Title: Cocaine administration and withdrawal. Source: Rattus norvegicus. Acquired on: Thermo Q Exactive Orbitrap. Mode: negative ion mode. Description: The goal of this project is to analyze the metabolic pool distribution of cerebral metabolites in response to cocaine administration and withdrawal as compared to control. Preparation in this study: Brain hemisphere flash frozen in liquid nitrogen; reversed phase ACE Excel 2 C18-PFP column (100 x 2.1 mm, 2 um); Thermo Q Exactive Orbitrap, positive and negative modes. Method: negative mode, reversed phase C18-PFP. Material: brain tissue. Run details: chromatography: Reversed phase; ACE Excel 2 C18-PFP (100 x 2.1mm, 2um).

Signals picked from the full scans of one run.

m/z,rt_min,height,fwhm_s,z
850.5,6.08,1.3e4,6,-
838.4,6.08,1.2e4,3,1
951.8,6.08,1.1e4,5,-
312.4,6.08,1.0e4,3,-
816.2,6.08,8.5e3,6,-
670.9,6.08,8.3e3,6,-
629.1,6.08,8.2e3,4,-
945.3,6.09,2.5e4,12,-
995.2,6.09,2.2e4,5,-
384.9,6.09,1.5e4,8,1
971.3,6.09,1.4e4,4,-
872.9,6.09,1.4e4,8,-
826.3,6.09,1.3e4,4,-
710.3,6.09,8.8e3,4,-
213.2,6.09,7.5e3,8,-
498.7,6.09,6.8e3,11,-
627.8,6.09,6.2e3,5,-
929.4,6.10,1.5e4,7,-
899.2,6.10,1.5e4,7,1
911.6,6.10,1.1e4,14,-
881.7,6.10,1.1e4,7,-
798.3,6.10,9.4e3,4,-
998.1,6.10,9.2e3,9,-
965.9,6.10,9.1e3,3,-
711.5,6.10,8.9e3,4,-
397.4,6.10,8.6e3,3,-
852.4,6.10,8.0e3,4,-
704.6,6.10,7.8e3,3,-
619.0,6.10,7.5e3,7,-
201.1,6.10,6.3e3,10,-
597.4,6.10,5.5e3,5,-
897.0,6.10,3.4e4,8,-
956.2,6.10,1.6e4,4,-
919.5,6.10,1.4e4,2,1
822.0,6.10,1.4e4,3,-
843.2,6.10,1.4e4,5,-
825.1,6.10,1.3e4,4,-
791.6,6.10,1.2e4,4,-
951.4,6.10,1.1e4,12,-
254.2,6.10,1.1e4,3,-
967.1,6.10,9.8e3,2,-
389.3,6.10,8.5e3,7,-
772.7,6.10,5.7e3,4,-
944.3,6.11,1.8e4,4,-
917.4,6.11,1.6e4,4,-
856.5,6.11,1.5e4,9,-
828.6,6.11,1.2e4,4,-
837.6,6.11,1.2e4,8,-
964.0,6.11,1.2e4,5,-
883.4,6.11,1.1e4,4,-
881.3,6.11,8.1e3,4,-
563.7,6.11,7.5e3,8,-
654.8,6.11,7.4e3,7,-
636.7,6.11,7.4e3,5,-
228.5,6.11,6.8e3,7,-
619.5,6.11,6.6e3,9,-
652.7,6.11,6.6e3,4,-
887.6,6.12,3.8e4,4,-
930.2,6.12,3.0e4,21,-
861.7,6.12,2.8e4,4,-
958.8,6.12,2.5e4,11,-
864.4,6.12,2.0e4,8,1
971.6,6.12,1.5e4,10,1
793.9,6.12,1.2e4,2,-
921.5,6.12,8.9e3,8,-
362.4,6.12,7.6e3,4,-
681.7,6.12,7.3e3,4,-
608.8,6.12,5.6e3,4,-
947.3,6.13,2.1e4,2,-
952.3,6.13,1.8e4,4,1
985.0,6.13,1.7e4,3,1
801.4,6.13,1.2e4,4,-
714.6,6.13,1.2e4,16,-
628.5,6.13,1.1e4,5,-
932.3,6.13,1.1e4,8,-
941.5,6.13,1.0e4,2,-
990.6,6.13,9.9e3,7,-
962.4,6.13,9.4e3,7,-
787.2,6.13,8.8e3,4,-
702.3,6.13,8.1e3,5,-
680.9,6.13,6.0e3,3,-
151.1,6.13,5.7e3,6,-
915.3,6.14,4.1e4,8,1
967.9,6.14,1.7e4,2,-
699.5,6.14,1.2e4,8,-
827.2,6.14,1.2e4,4,-
352.3,6.14,1.1e4,2,-
820.9,6.14,9.4e3,5,-
830.7,6.14,8.8e3,4,-
976.9,6.14,7.1e3,5,-
668.9,6.14,7.0e3,4,-
308.4,6.14,6.0e3,5,-
936.0,6.14,3.4e4,6,1
537.6,6.14,2.2e4,10,1
957.6,6.14,1.5e4,12,-
963.4,6.14,1.2e4,10,-
792.4,6.14,1.2e4,4,-
928.3,6.14,1.1e4,6,-
655.4,6.14,8.3e3,9,-
758.9,6.14,8.3e3,8,-
949.2,6.14,8.1e3,3,-
802.0,6.14,7.6e3,4,-
465.4,6.14,7.0e3,10,-
805.8,6.14,6.8e3,3,-
693.0,6.14,6.2e3,4,-
852.8,6.14,5.6e3,3,-
716.6,6.15,3.2e4,13,-
988.7,6.15,2.1e4,5,1
287.3,6.15,1.8e4,3,-
822.5,6.15,1.4e4,5,-
982.9,6.15,1.3e4,4,1
421.6,6.15,1.1e4,3,-
818.0,6.15,9.9e3,5,-
965.2,6.15,8.0e3,11,-
999.7,6.15,7.0e3,2,-
615.5,6.16,3.6e4,3,1
958.3,6.16,2.2e4,7,1
913.7,6.16,1.7e4,4,-
685.4,6.16,1.6e4,10,-
886.4,6.16,1.3e4,13,-
882.4,6.16,1.1e4,5,-
910.6,6.16,1.1e4,13,-
973.9,6.16,1.1e4,5,-
992.6,6.16,1.0e4,4,1
750.6,6.16,9.3e3,12,-
838.6,6.16,9.2e3,7,-
205.2,6.16,9.2e3,8,-
985.5,6.16,7.6e3,5,-
286.8,6.16,7.2e3,7,-
741.5,6.16,7.2e3,4,-
868.2,6.16,6.6e3,10,-
613.4,6.16,6.2e3,11,-
523.4,6.16,6.0e3,18,-
904.3,6.16,3.8e4,14,-
936.7,6.16,3.4e4,2,-
897.4,6.16,2.4e4,7,-
931.2,6.16,2.1e4,20,-
988.0,6.16,1.6e4,4,-
392.7,6.16,1.4e4,5,-
715.6,6.16,1.4e4,14,-
913.3,6.16,1.3e4,5,-
689.7,6.16,1.2e4,7,1
671.6,6.16,1.1e4,3,-
667.2,6.16,1.0e4,2,-
910.1,6.16,9.5e3,6,-
794.5,6.16,7.8e3,4,-
828.3,6.16,6.8e3,4,-
381.3,6.16,6.4e3,5,-
946.9,6.17,2.0e4,3,-
824.1,6.17,1.8e4,3,-
858.6,6.17,9.9e3,8,-
996.1,6.17,9.3e3,5,1
614.8,6.17,8.2e3,5,-
907.5,6.17,8.0e3,5,-
730.7,6.17,7.9e3,7,-
880.3,6.17,6.9e3,7,-
948.5,6.17,5.8e3,3,-
896.9,6.18,3.5e4,6,-
923.0,6.18,2.3e4,7,-
738.5,6.18,1.5e4,9,1
954.0,6.18,1.2e4,6,-
637.4,6.18,9.4e3,10,1
672.7,6.18,9.2e3,6,-
823.6,6.18,8.9e3,5,-
871.1,6.18,8.9e3,5,-
991.3,6.18,8.8e3,3,-
820.2,6.18,8.5e3,4,-
673.6,6.18,8.2e3,9,-
416.3,6.18,8.1e3,7,-
869.0,6.18,5.8e3,9,-
914.6,6.19,3.4e4,9,-
441.4,6.19,1.9e4,3,-
927.2,6.19,1.6e4,10,-
369.5,6.19,1.6e4,2,-
425.1,6.19,1.6e4,4,1
834.6,6.19,1.3e4,5,-
994.7,6.19,1.3e4,5,-
949.8,6.19,1.0e4,2,-
442.5,6.19,1.0e4,3,-
706.5,6.19,8.1e3,5,-
629.5,6.19,7.5e3,2,-
921.0,6.19,6.5e3,5,-
786.5,6.19,6.4e3,5,-
895.4,6.19,5.8e3,6,-
181.1,6.19,5.6e3,5,-
864.8,6.20,3.3e4,4,1
944.0,6.20,1.8e4,9,-
969.7,6.20,1.8e4,5,-
425.3,6.20,1.8e4,4,1
937.2,6.20,1.6e4,3,-
955.6,6.20,1.1e4,4,-
922.4,6.20,1.0e4,3,-
797.4,6.20,8.3e3,5,-
692.6,6.20,8.2e3,3,1
482.4,6.20,7.9e3,4,-
827.8,6.20,6.6e3,3,1
841.0,6.20,5.9e3,5,-
675.7,6.20,2.5e4,14,-
994.1,6.20,1.9e4,8,1
892.3,6.20,1.4e4,4,1
954.7,6.20,1.1e4,6,-
771.8,6.20,1.1e4,8,1
815.8,6.20,9.9e3,6,-
664.8,6.20,9.0e3,7,1
670.8,6.20,8.4e3,6,-
941.9,6.20,7.8e3,7,-
683.2,6.20,7.6e3,4,-
667.6,6.20,6.0e3,3,-
911.1,6.20,5.7e3,4,-
903.3,6.21,3.4e4,28,-
938.3,6.21,2.8e4,11,1
831.8,6.21,2.6e4,4,-
698.5,6.21,1.7e4,6,-
972.2,6.21,1.6e4,10,1
896.4,6.21,1.5e4,5,-
924.0,6.21,1.4e4,6,-
967.9,6.21,1.3e4,2,-
773.6,6.21,1.3e4,3,-
966.2,6.21,1.3e4,4,1
856.9,6.21,1.1e4,4,-
985.1,6.21,1.0e4,4,-
912.7,6.21,1.0e4,3,-
983.3,6.21,1.0e4,3,1
788.7,6.21,9.5e3,5,-
872.4,6.21,8.4e3,2,-
977.8,6.21,8.3e3,3,-
957.0,6.21,8.1e3,5,-
895.1,6.21,8.1e3,3,-
535.9,6.21,7.2e3,5,-
655.5,6.21,5.7e3,4,-
934.5,6.21,5.6e3,8,-
975.6,6.21,5.5e3,6,-
372.6,6.22,4.1e4,2,-
329.2,6.22,2.8e4,2,-
256.3,6.22,2.6e4,3,-
821.6,6.22,2.4e4,5,-
952.1,6.22,1.9e4,2,-
980.2,6.22,1.9e4,6,-
913.8,6.22,1.6e4,3,-
728.7,6.22,1.4e4,13,-
960.9,6.22,1.3e4,14,1
398.0,6.22,1.2e4,4,-
825.7,6.22,1.1e4,3,-
712.6,6.22,9.6e3,5,-
986.7,6.22,9.6e3,3,-
720.6,6.22,9.4e3,4,-
993.1,6.22,8.2e3,5,-
829.6,6.22,8.0e3,5,-
703.7,6.22,6.5e3,2,-
684.4,6.22,6.1e3,4,-
372.9,6.23,3.3e4,4,-
481.4,6.23,1.7e4,6,-
968.9,6.23,1.7e4,4,-
912.3,6.23,1.3e4,3,-
898.7,6.23,1.1e4,6,-
751.8,6.23,1.1e4,2,-
397.4,6.23,1.1e4,3,-
949.4,6.23,9.8e3,4,1
948.1,6.23,8.3e3,5,-
795.7,6.23,7.7e3,3,-
676.7,6.23,7.4e3,2,-
844.7,6.23,6.9e3,9,-
584.2,6.23,5.8e3,5,-
919.6,6.23,1.2e4,3,-
826.5,6.23,1.1e4,2,-
943.6,6.23,9.3e3,5,-
928.3,6.23,8.0e3,3,-
702.6,6.23,7.0e3,3,-
884.2,6.23,6.9e3,4,-
668.5,6.23,6.4e3,4,-
158.3,6.23,6.0e3,5,-
393.6,6.23,5.9e3,4,-
746.5,6.23,5.6e3,5,-
339.4,6.24,3.3e4,3,1
903.5,6.24,2.0e4,2,-
185.0,6.24,1.7e4,17,-
874.5,6.24,1.7e4,2,-
951.0,6.24,1.5e4,6,-
982.2,6.24,1.4e4,5,-
392.8,6.24,1.2e4,5,-
940.8,6.24,9.4e3,9,-
962.9,6.24,9.1e3,3,-
988.3,6.24,8.7e3,5,-
634.1,6.24,8.5e3,3,-
839.8,6.24,8.4e3,4,-
742.8,6.24,8.3e3,3,-
996.4,6.24,7.8e3,3,-
867.3,6.24,7.8e3,5,-
933.5,6.24,7.5e3,3,-
701.7,6.24,6.5e3,6,-
998.3,6.24,6.4e3,2,-
866.0,6.24,6.2e3,4,-
287.1,6.25,1.7e4,4,-
167.0,6.25,1.4e4,7,-
774.0,6.25,8.9e3,2,-
992.3,6.25,8.4e3,6,-
869.5,6.25,6.2e3,5,-
693.9,6.25,6.2e3,3,-
814.9,6.25,6.0e3,10,-
288.1,6.25,6.0e3,3,-
700.7,6.25,5.6e3,2,-
356.7,6.26,3.4e4,6,-
484.7,6.26,2.7e4,4,1
250.8,6.26,2.4e4,7,1
272.8,6.26,2.1e4,6,-
370.7,6.26,1.5e4,6,-
348.1,6.26,1.5e4,3,-
378.8,6.26,1.5e4,5,1
498.6,6.26,8.4e3,7,1
367.9,6.26,6.2e3,5,-
939.8,6.26,6.1e3,4,-
757.4,6.26,5.9e3,4,-
438.9,6.26,5.8e3,7,-
312.7,6.26,5.8e3,6,-
440.7,6.26,2.6e4,4,1
334.7,6.26,2.5e4,6,-
506.9,6.26,1.8e4,4,-
228.9,6.26,1.8e4,8,-
612.9,6.26,1.4e4,3,-
930.7,6.26,1.3e4,2,1
824.8,6.26,1.1e4,5,-
189.0,6.26,9.5e3,6,-
348.6,6.26,9.0e3,6,-
264.6,6.26,8.6e3,4,-
416.9,6.26,6.2e3,7,-
431.8,6.26,5.6e3,5,-
440.0,6.27,1.1e4,2,-
590.6,6.27,9.7e3,4,-
454.5,6.27,7.6e3,5,-
389.8,6.27,7.1e3,4,-
264.9,6.27,6.8e3,5,-
696.7,6.27,5.6e3,7,-
436.9,6.28,7.8e3,6,-
206.9,6.28,7.3e3,6,-
145.0,6.29,1.7e4,7,-
418.8,6.29,5.5e3,4,-
101.0,6.30,1.3e4,13,-
350.8,6.33,6.7e3,6,1
267.0,6.34,6.2e3,6,-
95.0,6.43,1.1e4,28,-
